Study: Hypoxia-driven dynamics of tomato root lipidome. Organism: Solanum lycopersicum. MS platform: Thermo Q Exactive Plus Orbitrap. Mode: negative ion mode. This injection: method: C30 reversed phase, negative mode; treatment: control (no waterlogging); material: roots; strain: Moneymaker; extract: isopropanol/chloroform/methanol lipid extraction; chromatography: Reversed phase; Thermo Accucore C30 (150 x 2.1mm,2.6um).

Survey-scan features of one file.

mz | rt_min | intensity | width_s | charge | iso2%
131.914 | 20.46 | 3.4e5 | 405 | 1 | -
101.940 | 20.46 | 1.5e5 | 54 | - | -
144.928 | 20.46 | 9.7e4 | 27 | - | -
325.059 | 20.46 | 7.2e4 | 10 | - | -
161.918 | 20.46 | 6.7e4 | 57 | - | -
127.039 | 20.46 | 6.3e4 | 29 | - | -
119.933 | 20.46 | 5.8e4 | 32 | - | -
218.878 | 20.49 | 1.7e5 | 333 | - | -
116.931 | 20.49 | 1.2e5 | 40 | - | -
796.577 | 20.52 | 5.1e5 | 10 | 1 | 20
160.917 | 20.52 | 4.6e5 | 244 | - | -
115.941 | 20.52 | 1.1e5 | 206 | - | -
116.968 | 20.52 | 1.1e5 | 40 | - | -
483.196 | 20.52 | 9.6e4 | 38 | 1 | -
144.978 | 20.52 | 7.9e4 | 11 | - | -
750.587 | 20.54 | 5.5e5 | 10 | 1 | 15
160.990 | 20.54 | 1.7e5 | 432 | - | -
782.525 | 20.54 | 8.6e4 | 8 | - | -
577.499 | 20.54 | 6.0e4 | 19 | - | -
159.982 | 20.60 | 8.1e4 | 214 | - | -
134.921 | 20.62 | 2.4e5 | 13 | - | -
407.169 | 20.62 | 1.2e5 | 77 | 1 | -
158.892 | 20.62 | 7.4e4 | 11 | - | -
888.679 | 20.65 | 6.1e5 | 18 | 1 | 17
811.546 | 20.65 | 3.9e5 | 10 | 1 | 17
857.551 | 20.65 | 2.1e5 | 10 | 1 | 31
737.594 | 20.65 | 1.8e5 | 8 | 1 | -
115.916 | 20.65 | 1.2e5 | 24 | - | -
700.611 | 20.65 | 8.2e4 | 8 | 1 | -
768.598 | 20.65 | 7.5e4 | 10 | 1 | -
158.968 | 20.68 | 1.8e5 | 56 | - | -
783.600 | 20.68 | 1.4e5 | 10 | 1 | -
814.588 | 20.68 | 9.4e4 | 8 | 1 | -
111.007 | 20.68 | 5.7e4 | 57 | - | -
117.918 | 20.70 | 6.4e5 | 14 | - | -
159.039 | 20.70 | 1.4e5 | 14 | - | -
116.924 | 20.70 | 1.4e5 | 18 | - | -
879.636 | 20.70 | 1.3e5 | 10 | 1 | -
196.878 | 20.70 | 5.8e4 | 27 | - | -
132.971 | 20.70 | 5.6e4 | 210 | - | -
809.616 | 20.73 | 8.2e4 | 8 | 1 | -
116.887 | 20.73 | 7.6e4 | 18 | - | -
144.980 | 20.73 | 7.4e4 | 35 | - | -
870.623 | 20.76 | 2.8e5 | 10 | 1 | -
112.989 | 20.76 | 2.1e5 | 10 | - | -
127.039 | 20.76 | 7.7e4 | 24 | - | -
712.610 | 20.81 | 1.8e5 | 10 | 1 | -
826.588 | 20.81 | 1.2e5 | 11 | 1 | -
116.923 | 20.81 | 8.8e4 | 46 | - | -
112.945 | 20.84 | 2.1e5 | 18 | - | -
780.598 | 20.84 | 1.3e5 | 10 | 1 | -
115.879 | 20.86 | 1.5e5 | 24 | - | -
753.550 | 20.89 | 3.1e5 | 10 | 1 | 11
799.540 | 20.89 | 1.8e5 | 8 | 1 | -
112.980 | 20.92 | 2.3e5 | 45 | - | -
772.587 | 20.92 | 8.7e4 | 8 | 1 | -
763.610 | 20.97 | 9.8e4 | 10 | 1 | -
112.946 | 21.02 | 2.1e5 | 30 | - | -
127.039 | 21.02 | 8.7e4 | 29 | - | -
840.612 | 21.05 | 8.9e4 | 13 | 1 | -
322.798 | 21.08 | 5.7e4 | 38 | - | -
527.447 | 21.10 | 2.7e5 | 10 | 1 | -
116.887 | 21.10 | 8.3e4 | 8 | - | -
974.722 | 21.10 | 6.6e4 | 10 | 1 | -
555.435 | 21.10 | 5.8e4 | 16 | 1 | -
158.911 | 21.13 | 1.2e5 | 32 | - | -
144.867 | 21.13 | 7.8e4 | 30 | - | -
145.050 | 21.16 | 3.3e5 | 439 | - | -
872.684 | 21.16 | 1.7e5 | 11 | 1 | -
867.636 | 21.16 | 6.4e4 | 11 | - | -
329.902 | 21.16 | 6.0e4 | 27 | - | -
113.023 | 21.18 | 2.8e5 | 13 | - | -
156.894 | 21.21 | 1.4e5 | 150 | - | -
637.589 | 21.24 | 1.4e5 | 10 | 1 | -
158.892 | 21.24 | 6.7e4 | 30 | - | -
902.695 | 21.26 | 2.2e5 | 13 | 1 | -
115.878 | 21.26 | 1.5e5 | 10 | - | -
144.916 | 21.26 | 8.1e4 | 26 | - | -
100.925 | 21.29 | 5.9e5 | 8 | - | -
112.980 | 21.29 | 2.3e5 | 62 | - | -
101.923 | 21.29 | 2.1e5 | 407 | - | -
696.616 | 21.29 | 1.8e5 | 10 | 1 | -
115.915 | 21.29 | 1.6e5 | 16 | - | -
764.603 | 21.29 | 1.2e5 | 10 | 1 | -
116.924 | 21.29 | 1.1e5 | 19 | - | -
132.899 | 21.29 | 6.2e4 | 61 | - | -
810.602 | 21.32 | 3.9e5 | 10 | 1 | 20
453.226 | 21.32 | 5.9e4 | 21 | - | -
162.892 | 21.34 | 2.8e5 | 318 | - | -
115.960 | 21.34 | 1.7e5 | 43 | - | -
159.040 | 21.34 | 1.4e5 | 43 | - | -
116.931 | 21.34 | 1.2e5 | 42 | - | -
186.887 | 21.34 | 9.1e4 | 70 | - | -
112.998 | 21.34 | 7.7e4 | 24 | - | -
193.931 | 21.34 | 6.4e4 | 45 | - | -
113.023 | 21.37 | 2.9e5 | 16 | - | -
116.968 | 21.37 | 1.1e5 | 72 | - | -
144.979 | 21.37 | 8.1e4 | 16 | - | -
118.931 | 21.42 | 1.9e5 | 133 | - | -
134.921 | 21.45 | 2.6e5 | 118 | - | -
116.923 | 21.45 | 8.1e4 | 45 | - | -
974.722 | 21.45 | 7.6e4 | 14 | - | -
144.867 | 21.45 | 6.8e4 | 50 | - | -
870.668 | 21.48 | 4.7e5 | 10 | 1 | 23
583.137 | 21.48 | 1.1e5 | 65 | - | -
984.646 | 21.48 | 9.5e4 | 10 | 1 | -
649.557 | 21.53 | 1.9e5 | 10 | 1 | -
643.179 | 21.56 | 3.4e5 | 139 | 1 | 17
684.615 | 21.56 | 2.4e5 | 10 | 1 | -
752.603 | 21.56 | 1.4e5 | 10 | 1 | -
597.189 | 21.58 | 2.8e5 | 53 | - | -
896.639 | 21.61 | 7.4e4 | 8 | 1 | -
947.533 | 21.61 | 7.1e4 | 8 | - | -
559.431 | 21.64 | 2.6e5 | 11 | 1 | -
160.892 | 21.64 | 1.4e5 | 78 | - | -
158.990 | 21.64 | 5.6e4 | 14 | - | -
142.928 | 21.66 | 5.5e5 | 8 | - | -
158.968 | 21.66 | 1.3e5 | 56 | - | -
158.892 | 21.66 | 7.0e4 | 13 | - | -
100.925 | 21.72 | 5.2e5 | 11 | - | -
696.615 | 21.72 | 4.8e5 | 10 | 1 | 18
764.603 | 21.72 | 2.7e5 | 10 | 1 | -
810.593 | 21.72 | 2.0e5 | 11 | 1 | 25
112.998 | 21.72 | 7.2e4 | 18 | - | -
142.928 | 21.74 | 6.2e5 | 10 | - | -
112.988 | 21.74 | 2.3e5 | 117 | - | -
116.931 | 21.74 | 1.1e5 | 51 | - | -
287.866 | 21.74 | 6.7e4 | 83 | - | -
112.981 | 21.77 | 2.0e5 | 40 | - | -
274.896 | 21.79 | 1.5e5 | 29 | - | -
902.695 | 21.79 | 6.8e4 | 11 | - | -
884.639 | 21.82 | 1.6e5 | 11 | 1 | -
112.981 | 21.85 | 2.2e5 | 21 | - | -
127.039 | 21.85 | 9.0e4 | 22 | - | -
144.928 | 21.85 | 7.5e4 | 38 | - | -
158.892 | 21.85 | 7.4e4 | 11 | - | -
112.946 | 21.87 | 2.3e5 | 30 | - | -
912.670 | 21.87 | 1.3e5 | 11 | 1 | -
200.851 | 21.87 | 8.3e4 | 30 | - | -
180.883 | 21.87 | 6.4e4 | 42 | - | -
144.980 | 21.90 | 7.1e4 | 27 | - | -
112.998 | 21.93 | 6.5e4 | 6 | - | -
130.928 | 21.95 | 3.7e5 | 110 | - | -
100.925 | 21.98 | 5.6e5 | 32 | - | -
840.603 | 21.98 | 4.8e5 | 10 | 1 | 28
559.431 | 21.98 | 2.5e5 | 8 | 1 | -
112.980 | 21.98 | 2.2e5 | 27 | - | -
115.961 | 21.98 | 1.1e5 | 21 | - | -
159.041 | 21.98 | 9.4e4 | 21 | - | -
144.916 | 21.98 | 8.0e4 | 11 | - | -
680.619 | 21.98 | 7.8e4 | 10 | 1 | -
870.624 | 21.98 | 7.7e4 | 13 | 1 | -
158.892 | 21.98 | 7.4e4 | 24 | - | -
826.552 | 21.98 | 6.3e4 | 10 | - | -
794.613 | 22.01 | 5.6e5 | 10 | 1 | 15
160.892 | 22.01 | 1.3e5 | 18 | - | -
116.924 | 22.01 | 1.2e5 | 51 | - | -
112.998 | 22.01 | 7.0e4 | 16 | - | -
204.882 | 22.03 | 6.1e4 | 53 | - | -
827.554 | 22.03 | 5.6e4 | 10 | - | -
900.671 | 22.09 | 3.3e5 | 10 | 1 | 15
854.629 | 22.09 | 2.0e5 | 8 | - | -
138.019 | 22.11 | 3.4e5 | 529 | - | -
682.600 | 22.14 | 6.0e4 | 6 | 1 | -
884.685 | 22.17 | 9.9e4 | 11 | 1 | -
112.998 | 22.17 | 8.6e4 | 10 | - | -
325.059 | 22.17 | 7.4e4 | 16 | - | -
881.652 | 22.19 | 3.2e5 | 11 | 1 | 24
868.644 | 22.19 | 1.1e5 | 10 | 1 | -
481.463 | 22.19 | 6.8e4 | 14 | - | -
615.457 | 22.22 | 2.5e5 | 11 | 1 | -
144.959 | 22.22 | 1.1e5 | 150 | - | -
383.260 | 22.25 | 5.1e5 | 104 | - | -
855.635 | 22.25 | 1.5e5 | 18 | 1 | -
673.615 | 22.25 | 5.7e4 | 8 | - | -
115.915 | 22.27 | 1.5e5 | 37 | - | -
159.039 | 22.27 | 1.3e5 | 40 | - | -
698.631 | 22.27 | 1.0e5 | 10 | 1 | -
116.969 | 22.27 | 9.5e4 | 26 | - | -
341.240 | 22.27 | 9.3e4 | 19 | - | -
416.228 | 22.27 | 5.8e4 | 64 | - | -
812.618 | 22.30 | 3.0e5 | 8 | 1 | 13
158.968 | 22.30 | 1.6e5 | 51 | - | -
113.024 | 22.33 | 2.6e5 | 11 | - | -
294.951 | 22.33 | 7.7e4 | 121 | - | -
144.928 | 22.33 | 5.6e4 | 24 | - | -
201.859 | 22.35 | 2.3e5 | 26 | - | -
115.915 | 22.35 | 1.5e5 | 38 | - | -
112.997 | 22.35 | 6.3e4 | 10 | - | -
147.920 | 22.38 | 2.6e5 | 437 | - | -
303.899 | 22.38 | 1.9e5 | 21 | - | -
976.738 | 22.38 | 1.1e5 | 10 | 1 | -
417.876 | 22.38 | 6.3e4 | 48 | - | -
115.879 | 22.41 | 1.4e5 | 45 | - | -
158.909 | 22.41 | 1.2e5 | 53 | - | -
116.931 | 22.41 | 9.0e4 | 38 | - | -
202.857 | 22.41 | 6.7e4 | 22 | - | -
710.631 | 22.43 | 9.7e4 | 10 | - | -
127.039 | 22.43 | 8.4e4 | 30 | - | -
113.024 | 22.46 | 2.8e5 | 11 | - | -
158.892 | 22.46 | 8.0e4 | 10 | - | -
196.854 | 22.46 | 5.8e4 | 40 | - | -
112.980 | 22.49 | 2.4e5 | 26 | - | -
332.827 | 22.49 | 9.5e4 | 19 | - | -
117.918 | 22.51 | 5.7e5 | 16 | - | -
160.892 | 22.51 | 1.5e5 | 85 | - | -
888.671 | 22.54 | 1.2e5 | 11 | 1 | -
257.909 | 22.54 | 9.2e4 | 78 | - | -
112.998 | 22.54 | 8.7e4 | 13 | - | -
115.924 | 22.57 | 1.4e5 | 53 | - | -
206.883 | 22.57 | 7.4e4 | 30 | - | -
843.636 | 22.59 | 2.2e5 | 11 | 1 | 17
158.968 | 22.62 | 1.7e5 | 21 | - | -
976.738 | 22.62 | 1.6e5 | 10 | 1 | -
156.894 | 22.62 | 1.4e5 | 123 | - | -
598.192 | 22.62 | 1.1e5 | 86 | - | -
158.983 | 22.62 | 7.1e4 | 78 | - | -
325.059 | 22.62 | 6.3e4 | 13 | - | -
158.892 | 22.65 | 8.6e4 | 14 | - | -
161.893 | 22.67 | 1.0e5 | 268 | - | -
854.619 | 22.70 | 1.2e5 | 14 | 1 | -
740.642 | 22.70 | 1.1e5 | 18 | 1 | -
808.629 | 22.70 | 9.8e4 | 18 | 1 | -
111.007 | 22.70 | 5.8e4 | 66 | - | -
112.980 | 22.73 | 2.2e5 | 29 | - | -
438.209 | 22.73 | 6.6e4 | 90 | - | -
190.888 | 22.75 | 2.2e5 | 431 | - | -
189.888 | 22.75 | 8.1e4 | 81 | - | -
182.988 | 22.78 | 1.3e5 | 1008 | - | -
127.039 | 22.78 | 8.0e4 | 11 | - | -
160.935 | 22.78 | 7.9e4 | 56 | - | -
219.878 | 22.81 | 2.7e5 | 407 | - | -
112.945 | 22.81 | 2.5e5 | 42 | - | -
134.921 | 22.81 | 2.1e5 | 13 | - | -
765.625 | 22.81 | 1.8e5 | 10 | 1 | -
811.631 | 22.81 | 1.2e5 | 10 | - | -
115.915 | 22.81 | 1.2e5 | 21 | - | -
116.886 | 22.81 | 9.4e4 | 56 | - | -
117.924 | 22.83 | 2.0e5 | 53 | - | -
158.968 | 22.83 | 1.5e5 | 30 | - | -
916.710 | 22.83 | 1.0e5 | 14 | 1 | -
171.102 | 22.83 | 6.9e4 | 26 | - | -
159.041 | 22.83 | 6.8e4 | 13 | - | -
810.556 | 22.86 | 1.5e5 | 8 | 1 | -
664.627 | 22.86 | 6.0e4 | 10 | - | -
150.889 | 22.86 | 5.9e4 | 45 | - | -
898.655 | 22.89 | 3.6e5 | 10 | 1 | 20
127.039 | 22.89 | 8.7e4 | 26 | - | -
102.936 | 22.89 | 6.9e4 | 26 | - | -
117.918 | 22.91 | 5.8e5 | 19 | - | -
112.981 | 22.91 | 2.4e5 | 22 | - | -
116.924 | 22.91 | 1.3e5 | 22 | - | -
839.576 | 22.91 | 1.1e5 | 10 | 1 | -
116.931 | 22.91 | 9.1e4 | 21 | - | -
885.584 | 22.91 | 7.5e4 | 14 | 1 | -
236.930 | 22.91 | 7.0e4 | 21 | - | -
144.978 | 22.91 | 6.7e4 | 22 | - | -
869.651 | 22.91 | 6.3e4 | 6 | - | -
100.925 | 22.94 | 5.7e5 | 48 | - | -
113.023 | 22.94 | 3.0e5 | 11 | - | -
115.915 | 22.94 | 1.2e5 | 10 | - | -
158.892 | 22.94 | 6.8e4 | 14 | - | -
193.931 | 22.94 | 6.0e4 | 24 | - | -
119.933 | 22.94 | 5.6e4 | 21 | - | -
728.642 | 22.97 | 4.0e5 | 10 | 1 | -
842.619 | 22.97 | 2.7e5 | 10 | 1 | -
796.629 | 22.97 | 1.7e5 | 11 | 1 | -
117.918 | 22.99 | 6.6e5 | 10 | - | -
221.878 | 22.99 | 1.9e5 | 81 | - | -
881.652 | 22.99 | 1.7e5 | 10 | - | -
158.981 | 22.99 | 1.5e5 | 75 | - | -
115.924 | 22.99 | 1.5e5 | 43 | - | -
112.998 | 22.99 | 7.8e4 | 32 | - | -
112.988 | 23.02 | 2.0e5 | 80 | - | -
158.968 | 23.02 | 1.6e5 | 37 | - | -
115.960 | 23.02 | 1.4e5 | 19 | - | -
170.832 | 23.02 | 5.6e4 | 21 | - | -
134.921 | 23.05 | 2.0e5 | 37 | - | -
583.467 | 23.05 | 7.9e4 | 18 | 1 | -
144.916 | 23.05 | 7.2e4 | 42 | - | -
112.980 | 23.07 | 2.2e5 | 32 | - | -
781.582 | 23.07 | 2.0e5 | 8 | 1 | -
248.960 | 23.07 | 1.3e5 | 86 | - | -
827.572 | 23.07 | 9.1e4 | 8 | 1 | -
116.887 | 23.07 | 7.9e4 | 40 | - | -
112.998 | 23.10 | 7.1e4 | 11 | - | -
299.919 | 23.10 | 6.3e4 | 104 | - | -
437.206 | 23.13 | 1.9e5 | 193 | - | -
800.618 | 23.13 | 1.4e5 | 10 | 1 | -
808.630 | 23.13 | 1.1e5 | 10 | - | -
740.642 | 23.13 | 9.0e4 | 10 | - | -
854.618 | 23.13 | 8.4e4 | 8 | - | -
551.199 | 23.18 | 1.7e5 | 81 | 1 | -
112.980 | 23.21 | 2.2e5 | 10 | - | -
708.616 | 23.21 | 1.8e5 | 8 | 1 | -
158.892 | 23.21 | 7.5e4 | 8 | - | -
233.930 | 23.21 | 6.3e4 | 80 | - | -
159.041 | 23.26 | 9.4e4 | 22 | - | -
127.039 | 23.29 | 6.5e4 | 6 | - | -
144.916 | 23.29 | 6.1e4 | 11 | - | -
191.107 | 23.29 | 5.7e4 | 10 | - | -
335.856 | 23.31 | 1.4e5 | 21 | - | -
116.969 | 23.31 | 7.9e4 | 22 | - | -
116.923 | 23.31 | 6.7e4 | 24 | - | -
112.946 | 23.34 | 2.3e5 | 18 | - | -
115.879 | 23.34 | 1.3e5 | 21 | - | -
158.910 | 23.34 | 1.2e5 | 30 | - | -
198.864 | 23.34 | 9.1e4 | 18 | - | -
112.998 | 23.34 | 8.6e4 | 19 | - | -
144.866 | 23.34 | 6.9e4 | 40 | - | -
288.865 | 23.34 | 6.4e4 | 34 | - | -
284.867 | 23.34 | 6.0e4 | 29 | - | -
895.668 | 23.34 | 5.8e4 | 11 | 1 | -
220.877 | 23.37 | 3.0e5 | 429 | - | -
159.893 | 23.37 | 1.5e5 | 275 | - | -
116.924 | 23.37 | 9.3e4 | 16 | - | -
158.892 | 23.37 | 9.0e4 | 11 | - | -
115.925 | 23.37 | 7.0e4 | 38 | - | -
117.918 | 23.39 | 5.4e5 | 19 | - | -
216.879 | 23.39 | 2.6e5 | 436 | - | -
115.960 | 23.39 | 1.5e5 | 32 | - | -
201.113 | 23.39 | 1.2e5 | 11 | - | -
115.941 | 23.39 | 7.8e4 | 14 | - | -
144.980 | 23.39 | 6.7e4 | 49 | - | -
142.980 | 23.39 | 6.6e4 | 46 | - | -
170.832 | 23.39 | 6.3e4 | 18 | - | -
100.925 | 23.42 | 5.1e5 | 11 | - | -
176.912 | 23.42 | 1.9e5 | 16 | - | -
117.924 | 23.42 | 1.6e5 | 34 | - | -
158.968 | 23.42 | 1.3e5 | 29 | - | -
184.889 | 23.42 | 1.3e5 | 81 | - | -
694.636 | 23.42 | 8.5e4 | 8 | 1 | -
319.873 | 23.42 | 5.8e4 | 21 | - | -
144.928 | 23.45 | 7.0e4 | 16 | - | -
329.902 | 23.45 | 5.7e4 | 21 | - | -
117.918 | 23.47 | 5.8e5 | 8 | - | -
142.928 | 23.47 | 5.8e5 | 70 | - | -
118.926 | 23.47 | 4.0e5 | 109 | - | -
115.959 | 23.47 | 1.3e5 | 19 | - | -
116.932 | 23.47 | 1.0e5 | 18 | - | -
210.848 | 23.47 | 8.9e4 | 16 | - | -
164.895 | 23.47 | 8.7e4 | 37 | - | -
290.866 | 23.47 | 8.4e4 | 77 | - | -
629.472 | 23.47 | 5.8e4 | 11 | - | -
113.023 | 23.50 | 2.9e5 | 17 | - | -
112.944 | 23.50 | 1.6e5 | 21 | - | -
115.916 | 23.50 | 1.2e5 | 29 | - | -
116.924 | 23.50 | 1.0e5 | 6 | - | -
668.620 | 23.50 | 7.1e4 | 10 | - | -
144.928 | 23.50 | 6.7e4 | 11 | - | -
792.634 | 23.50 | 5.9e4 | 13 | 1 | -
111.007 | 23.50 | 5.7e4 | 50 | - | -
724.647 | 23.53 | 2.9e5 | 8 | 1 | 16
583.467 | 23.55 | 1.9e5 | 13 | 1 | -
838.628 | 23.55 | 1.4e5 | 10 | 1 | -
952.738 | 23.66 | 1.0e5 | 9 | 1 | 21
883.668 | 23.67 | 2.2e5 | 11 | 1 | 21
898.700 | 23.67 | 8.1e4 | 9 | 1 | -
146.922 | 23.69 | 4.0e5 | 197 | - | -
831.636 | 23.71 | 5.4e5 | 9 | 1 | 18
112.998 | 23.71 | 7.9e4 | 16 | - | -
113.024 | 23.72 | 1.3e5 | 5 | - | -
975.564 | 23.72 | 9.1e4 | 8 | 1 | 23
633.562 | 23.74 | 4.5e5 | 8 | 1 | 15
127.039 | 23.77 | 7.3e4 | 21 | - | -
114.933 | 23.80 | 5.5e5 | 9 | - | -
159.041 | 23.80 | 8.2e4 | 10 | - | -
158.892 | 23.80 | 7.1e4 | 9 | - | -
712.647 | 23.82 | 6.0e5 | 10 | 1 | 11
643.179 | 23.82 | 2.3e5 | 33 | - | -
780.634 | 23.82 | 1.9e5 | 8 | 1 | -
112.944 | 23.82 | 1.6e5 | 12 | - | -
158.968 | 23.82 | 1.3e5 | 33 | - | -
115.915 | 23.82 | 9.0e4 | 11 | - | -
115.941 | 23.82 | 8.0e4 | 29 | - | -
158.908 | 23.82 | 7.3e4 | 17 | - | -
437.206 | 23.85 | 2.2e5 | 26 | - | -
666.605 | 23.85 | 1.7e5 | 8 | 1 | -
115.878 | 23.85 | 1.1e5 | 11 | - | -
116.886 | 23.85 | 7.2e4 | 12 | - | -
629.127 | 23.85 | 6.8e4 | 22 | 1 | -
100.925 | 23.88 | 4.9e5 | 29 | - | -
189.920 | 23.88 | 3.8e5 | 30 | - | -
220.877 | 23.88 | 2.6e5 | 26 | - | -
597.189 | 23.88 | 2.2e5 | 30 | - | -
112.988 | 23.88 | 2.1e5 | 181 | - | -
190.888 | 23.88 | 1.7e5 | 27 | - | -
187.888 | 23.88 | 1.2e5 | 27 | - | -
135.894 | 23.88 | 1.0e5 | 26 | - | -
912.670 | 23.88 | 8.0e4 | 6 | - | -
102.932 | 23.88 | 6.0e4 | 175 | - | -
101.932 | 23.90 | 5.9e5 | 29 | - | -
222.878 | 23.90 | 4.0e5 | 26 | - | -
113.023 | 23.90 | 3.1e5 | 16 | - | -
176.912 | 23.90 | 2.5e5 | 8 | - | -
259.901 | 23.90 | 2.2e5 | 24 | - | -
334.855 | 23.90 | 1.5e5 | 24 | - | -
333.856 | 23.90 | 1.4e5 | 22 | - | -
188.887 | 23.90 | 1.3e5 | 27 | - | -
115.960 | 23.90 | 1.3e5 | 18 | - | -
